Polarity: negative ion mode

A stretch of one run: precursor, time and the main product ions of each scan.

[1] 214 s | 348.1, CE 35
Major (>20%): 207.0, 290.9, 304.0, 305.0
Minor (<20%): 208.1, 209.0, 281.0, 291.9, 292.9, 302.9, 305.9, 320.8

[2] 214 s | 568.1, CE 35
Major (>20%): 347.8
Minor (<20%): 207.0, 304.0, 325.1, 431.7, 498.6, 499.8, 500.6, 509.0, 520.6, 521.8, 522.7, 523.5, 524.8

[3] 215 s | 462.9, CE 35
Major (>20%): 404.8
Minor (<20%): 219.0, 221.0, 310.8, 372.1, 393.7, 394.9, 402.7, 403.8, 405.8, 415.9, 416.9, 417.7, 418.7

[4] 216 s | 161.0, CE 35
Major (>20%): 124.9, 161.0
Minor (<20%): 59.0, 71.8, 78.8, 89.3, 112.8, 115.4, 117.0, 125.8, 126.7, 131.0, 132.8, 142.8

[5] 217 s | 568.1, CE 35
Major (>20%): 347.8, 500.7, 522.5
Minor (<20%): 207.1, 219.0, 304.1, 348.8, 432.6, 498.7, 499.8, 508.9, 520.5, 521.6, 523.5

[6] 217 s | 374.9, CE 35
Major (>20%): 328.7, 329.7, 330.7
Minor (<20%): 218.8, 286.8, 307.0, 316.8, 327.9, 331.8, 356.9

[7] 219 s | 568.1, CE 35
Major (>20%): 347.8
Minor (<20%): 207.0, 304.1, 348.8, 476.5, 498.7, 499.7, 500.8, 508.6, 520.7, 521.9, 522.7, 523.7, 549.4

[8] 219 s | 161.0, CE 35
Major (>20%): 124.9, 160.9
Minor (<20%): 85.0, 87.1, 89.0, 96.7, 101.1, 116.0, 117.2, 126.9, 130.9, 132.9, 142.0

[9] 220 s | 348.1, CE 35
Major (>20%): 207.0, 290.9, 304.0, 305.0
Minor (<20%): 208.0, 209.1, 280.8, 291.9, 292.9, 303.1, 306.1, 320.9

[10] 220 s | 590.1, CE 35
Major (>20%): 207.1, 304.1, 448.9, 520.8, 522.7, 531.9, 533.2, 543.7, 544.7
Minor (<20%): 541.9, 542.7, 546.6, 570.7, 572.4

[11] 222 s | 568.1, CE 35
Major (>20%): 347.9, 521.7
Minor (<20%): 207.0, 304.1, 348.9, 476.5, 498.7, 499.7, 500.6, 520.7, 522.7, 524.8, 548.3, 550.6

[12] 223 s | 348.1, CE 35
Major (>20%): 207.0, 290.9, 304.0
Minor (<20%): 208.1, 209.0, 281.0, 291.9, 292.9, 305.0, 306.0, 320.8

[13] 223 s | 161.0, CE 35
Major (>20%): 124.9, 161.0
Minor (<20%): 72.9, 80.9, 84.8, 103.2, 115.1, 116.9, 117.9, 125.9, 131.1, 132.1

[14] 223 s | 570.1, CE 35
Major (>20%): 347.8, 348.9, 500.6, 502.8, 523.7, 524.6
Minor (<20%): 206.9, 304.1, 305.1, 350.0, 416.7, 501.8, 522.8, 526.8

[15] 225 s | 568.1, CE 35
Major (>20%): 207.0, 347.9, 500.8, 522.7
Minor (<20%): 218.9, 304.1, 349.0, 498.6, 499.6, 520.8, 521.7, 523.8, 524.7, 548.7

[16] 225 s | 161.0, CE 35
Major (>20%): 125.0, 160.9
Minor (<20%): 74.8, 85.0, 97.0, 100.9, 114.6, 116.9, 129.8, 132.9, 141.0, 143.9, 144.8, 146.2

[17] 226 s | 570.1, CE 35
Major (>20%): 347.8, 348.9, 500.7, 501.8, 502.8, 522.8, 523.7, 524.7
Minor (<20%): 207.0, 304.0, 305.1, 349.8, 416.6, 525.9

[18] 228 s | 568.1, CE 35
Major (>20%): 207.0, 304.1, 347.8, 500.7
Minor (<20%): 348.8, 482.7, 498.6, 499.6, 520.5, 521.7, 522.6, 523.6, 524.7, 551.2

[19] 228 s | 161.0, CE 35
Major (>20%): 125.0, 160.8
Minor (<20%): 70.9, 92.7, 96.9, 101.0, 115.9, 116.9, 126.9, 132.8, 133.9, 142.0, 144.0

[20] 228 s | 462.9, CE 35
Major (>20%): 404.0, 404.8
Minor (<20%): 218.9, 220.8, 286.9, 310.7, 393.9, 394.9, 405.9, 415.8, 416.7, 417.3, 418.1, 419.0

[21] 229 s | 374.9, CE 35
Major (>20%): 328.8, 330.0, 330.8, 331.8
Minor (<20%): 239.7, 271.3, 286.2, 286.8, 290.9, 306.7, 316.9, 328.2, 356.2, 357.8

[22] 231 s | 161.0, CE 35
Major (>20%): 116.5, 124.9, 160.8
Minor (<20%): 68.7, 86.8, 88.9, 103.9, 113.9, 115.2, 117.2, 126.1, 131.0, 140.8, 142.9

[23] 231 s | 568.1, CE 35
Major (>20%): 206.9, 347.8
Minor (<20%): 304.1, 432.7, 476.5, 498.6, 499.7, 500.7, 510.1, 520.8, 522.0, 522.8, 524.9, 551.0

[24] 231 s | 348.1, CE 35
Major (>20%): 207.0, 290.9, 304.0, 305.0
Minor (<20%): 208.1, 291.9, 292.9, 302.8, 306.0, 320.8

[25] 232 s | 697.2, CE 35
Major (>20%): 207.1, 304.1, 348.0, 540.8, 542.4, 543.6, 549.0, 593.0, 599.4, 600.4, 601.4, 640.7, 650.5, 653.1

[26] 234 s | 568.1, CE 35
Major (>20%): 206.9, 347.9, 522.7
Minor (<20%): 304.1, 347.2, 348.8, 498.8, 499.6, 500.7, 508.7, 510.8, 520.5, 521.7, 523.9

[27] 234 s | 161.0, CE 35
Major (>20%): 125.0, 161.0
Minor (<20%): 85.1, 92.8, 113.2, 114.8, 116.9, 122.8, 125.7, 131.3, 132.0, 141.0, 142.7, 144.0

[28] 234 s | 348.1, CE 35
Major (>20%): 207.0, 290.8, 304.0, 305.0
Minor (<20%): 208.1, 209.1, 281.0, 291.9, 292.9, 303.1, 305.9, 321.0

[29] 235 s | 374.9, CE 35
Major (>20%): 328.6, 329.8, 330.7, 331.9
Minor (<20%): 199.0, 221.0, 232.0, 286.5, 305.9, 306.8, 307.9, 315.8, 317.0

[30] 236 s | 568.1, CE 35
Major (>20%): 207.0, 304.1, 347.9, 500.8
Minor (<20%): 347.2, 430.6, 498.6, 499.8, 508.8, 510.8, 520.5, 521.8, 522.7, 524.7
